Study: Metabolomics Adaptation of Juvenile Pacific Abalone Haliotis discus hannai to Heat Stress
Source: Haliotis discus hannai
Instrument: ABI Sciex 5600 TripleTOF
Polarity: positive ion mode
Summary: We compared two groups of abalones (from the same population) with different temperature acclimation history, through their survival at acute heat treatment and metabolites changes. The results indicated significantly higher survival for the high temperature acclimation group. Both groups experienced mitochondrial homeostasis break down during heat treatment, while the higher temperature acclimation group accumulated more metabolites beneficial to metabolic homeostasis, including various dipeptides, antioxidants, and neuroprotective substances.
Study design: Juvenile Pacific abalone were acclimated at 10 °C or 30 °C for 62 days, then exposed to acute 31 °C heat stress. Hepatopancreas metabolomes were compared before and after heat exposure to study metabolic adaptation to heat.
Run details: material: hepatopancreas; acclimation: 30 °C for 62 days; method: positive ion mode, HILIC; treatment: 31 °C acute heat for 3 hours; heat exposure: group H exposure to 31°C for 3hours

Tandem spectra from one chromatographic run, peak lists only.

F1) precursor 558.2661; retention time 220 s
{"msms": [[84.0480, 1559], [96.0452, 2120], [98.9856, 1025], [126.0584, 3066], [144.0683, 2646], [173.0227, 5317], [207.1732, 658], [350.2245, 531], [368.2411, 10000], [397.2033, 815], [409.2379, 425], [540.2385, 1500]]}

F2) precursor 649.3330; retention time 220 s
{"msms": [[98.9898, 955], [126.0568, 1909], [144.0733, 2864], [155.0181, 955], [173.0208, 4773], [180.0690, 955], [368.2437, 10000], [387.2707, 1909], [388.2974, 1909], [389.3059, 7500], [540.2646, 1909], [558.2657, 3818], [631.3434, 1909], [649.3397, 3818]]}

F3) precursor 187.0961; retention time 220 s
{"msms": [[43.0602, 3333], [55.0584, 3333], [57.0691, 3333], [59.0693, 3333], [71.0569, 3333], [81.0465, 3333], [82.0719, 3333], [85.0325, 6665], [85.9746, 3333], [88.0232, 6665], [97.0767, 3333], [98.9772, 3333], [114.0928, 6665], [142.1251, 10000]]}

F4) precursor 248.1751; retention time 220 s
{"msms": [[60.0835, 1754], [85.0299, 10000], [86.0332, 3579], [87.0345, 6821]]}

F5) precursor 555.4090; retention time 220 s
{"msms": [[85.0351, 1589], [86.0332, 1060], [87.0371, 1060], [114.0943, 1060], [127.1018, 1060], [198.1496, 1060], [297.2531, 1060], [337.2040, 1060], [355.2204, 1060], [358.2594, 1589], [424.3129, 2119], [468.3048, 1589], [537.3941, 1589], [555.4039, 10000]]}

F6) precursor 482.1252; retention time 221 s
{"msms": [[176.0358, 10000]]}

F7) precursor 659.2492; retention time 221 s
{"msms": [[176.0339, 543], [198.0211, 543], [283.0195, 1921], [298.9977, 1996], [343.1913, 618], [351.0587, 1285], [353.0600, 1771], [361.2714, 435], [479.1843, 10000], [497.1950, 543], [506.0926, 435], [643.2775, 3059], [659.2464, 9893]]}

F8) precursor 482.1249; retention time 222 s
{"msms": [[176.0376, 10000], [329.0788, 441]]}

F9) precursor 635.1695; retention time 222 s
{"msms": [[176.0358, 3840], [329.0762, 10000], [482.1111, 1400]]}

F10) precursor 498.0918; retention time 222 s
{"msms": [[127.0987, 414], [154.0538, 5371], [156.0503, 690], [192.0084, 5166], [345.0420, 10000], [435.3280, 1567], [453.3429, 5293], [498.0850, 1177]]}

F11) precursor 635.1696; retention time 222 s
{"msms": [[176.0375, 3511], [329.0760, 10000], [482.1077, 1882]]}

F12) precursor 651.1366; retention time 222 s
{"msms": [[329.0837, 1096], [345.0393, 893], [498.0913, 10000]]}

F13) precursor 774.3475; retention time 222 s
{"msms": [[154.0573, 6133], [156.0468, 685], [176.0357, 1647], [198.0171, 685], [329.0913, 457], [351.0559, 3174], [361.2659, 10000], [467.3564, 457], [477.1621, 685], [504.0868, 1141], [585.3238, 457], [621.2924, 457], [657.2415, 457]]}

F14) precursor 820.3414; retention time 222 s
{"msms": [[200.0491, 453], [359.2521, 1899], [361.2712, 10000]]}

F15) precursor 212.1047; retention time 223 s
{"msms": [[42.0381, 706], [59.0639, 10000]]}

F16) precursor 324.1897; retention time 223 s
{"msms": [[70.0677, 10000], [86.1023, 1006], [88.0772, 671], [98.0609, 1677], [110.0643, 1006], [112.0770, 671], [126.0599, 1677], [130.0865, 5312], [138.1328, 671], [171.1479, 671], [172.1071, 1006], [180.1368, 1342], [195.1130, 671], [227.1387, 6216]]}

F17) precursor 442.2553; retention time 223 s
{"msms": [[157.0437, 559], [176.0394, 419], [184.0736, 10000], [198.1496, 2117], [210.1490, 699], [228.1628, 419], [289.0965, 559]]}

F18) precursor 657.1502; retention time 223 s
{"msms": [[176.0338, 3135], [198.0171, 861], [283.0170, 1527], [298.9854, 861], [329.0837, 861], [341.1766, 646], [351.0533, 10000], [359.2521, 430], [364.2823, 430], [467.3595, 430], [477.1652, 7925], [485.3777, 430], [504.1026, 4692], [641.2721, 2101]]}

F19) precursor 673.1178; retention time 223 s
{"msms": [[176.0357, 7075], [192.0162, 735], [214.0024, 735], [302.2282, 735], [329.0837, 735], [351.0743, 1979], [367.0339, 3633], [477.1713, 1838], [498.0693, 735], [504.0995, 735], [520.0687, 10000], [657.2415, 1838]]}

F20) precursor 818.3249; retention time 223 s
{"msms": [[200.0491, 460], [359.2574, 10000]]}

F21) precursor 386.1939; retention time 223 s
{"msms": [[59.0629, 673], [81.0731, 673], [83.0898, 449], [85.0326, 449], [86.0972, 10000], [97.0658, 449], [102.0571, 449], [120.0682, 673], [133.1043, 673], [154.0558, 4280], [210.1493, 897], [215.1431, 897], [233.1528, 2595], [372.2352, 3345]]}

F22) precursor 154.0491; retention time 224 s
{"msms": [[44.0554, 991], [58.0693, 10000], [70.0666, 453], [72.0853, 3352], [91.0576, 988], [118.0671, 1527], [119.0786, 1317], [127.0355, 646]]}

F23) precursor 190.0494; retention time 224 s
{"msms": [[46.0683, 10000], [57.0734, 496], [58.0671, 826], [82.0656, 462], [83.0526, 622], [100.0765, 6284], [111.0456, 1569], [128.0719, 1545]]}

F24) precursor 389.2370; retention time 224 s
{"msms": [[59.0662, 2500], [71.0747, 2500], [86.0959, 10000], [89.0573, 2500], [101.0644, 2500], [111.0515, 2500], [112.0533, 2500], [114.0915, 2500], [129.0597, 5000], [173.1339, 5000], [189.1280, 5000], [211.1569, 5000], [371.2003, 5000], [376.2232, 5000]]}

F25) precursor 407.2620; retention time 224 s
{"msms": [[72.0817, 10000], [84.0829, 6667], [112.0875, 6667], [121.0912, 6667], [125.0728, 3333], [127.1115, 3333], [128.0798, 3333], [129.1028, 10000], [144.0634, 3333], [157.1126, 6667], [198.9577, 6667], [259.1574, 6667], [286.9815, 6667], [389.2150, 10000]]}

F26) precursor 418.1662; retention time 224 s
{"msms": [[86.1011, 2000], [127.0957, 3999], [150.0892, 2000], [184.0719, 2000], [191.9854, 2000], [198.9597, 2000], [201.0803, 2000], [211.1712, 2000], [214.9556, 3999], [237.9970, 10000], [254.0991, 3999], [373.2689, 3999], [400.1669, 3999], [407.2141, 3999]]}

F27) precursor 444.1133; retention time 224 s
{"msms": [[59.0640, 527], [71.0570, 527], [74.0564, 527], [89.0666, 1054], [159.0295, 2108], [176.0359, 10000], [199.1521, 1054], [210.1493, 1054], [291.0619, 2108], [339.1995, 1054], [354.2257, 1054], [371.2599, 1054], [418.1645, 1581], [426.3160, 1054]]}

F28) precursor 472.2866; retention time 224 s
{"msms": [[86.0998, 1753], [130.0867, 251], [143.1154, 144], [171.1151, 144], [172.1110, 1837], [229.1299, 108], [256.1619, 640], [284.1580, 315], [285.1870, 351], [342.2083, 728], [430.2682, 144], [437.2483, 180], [454.2656, 218], [472.2885, 10000]]}

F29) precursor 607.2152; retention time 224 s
{"msms": [[168.0718, 10000], [184.0681, 5000], [339.2823, 10000], [347.2517, 5000], [398.2296, 5000], [404.1007, 5000], [457.2235, 5000], [487.1695, 5000], [503.2014, 5000], [517.2277, 10000], [529.1621, 5000], [531.2006, 5000], [534.1909, 5000], [563.2279, 10000]]}

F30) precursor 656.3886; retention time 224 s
{"msms": [[377.2051, 1561], [388.1013, 1561], [417.1536, 1561], [454.3045, 1561], [455.3384, 1561], [466.3582, 10000], [467.3238, 1561], [484.3666, 7808], [489.1908, 1561], [530.2455, 1561], [598.4320, 3123], [607.2127, 4685], [611.4203, 3123], [638.3868, 3123]]}
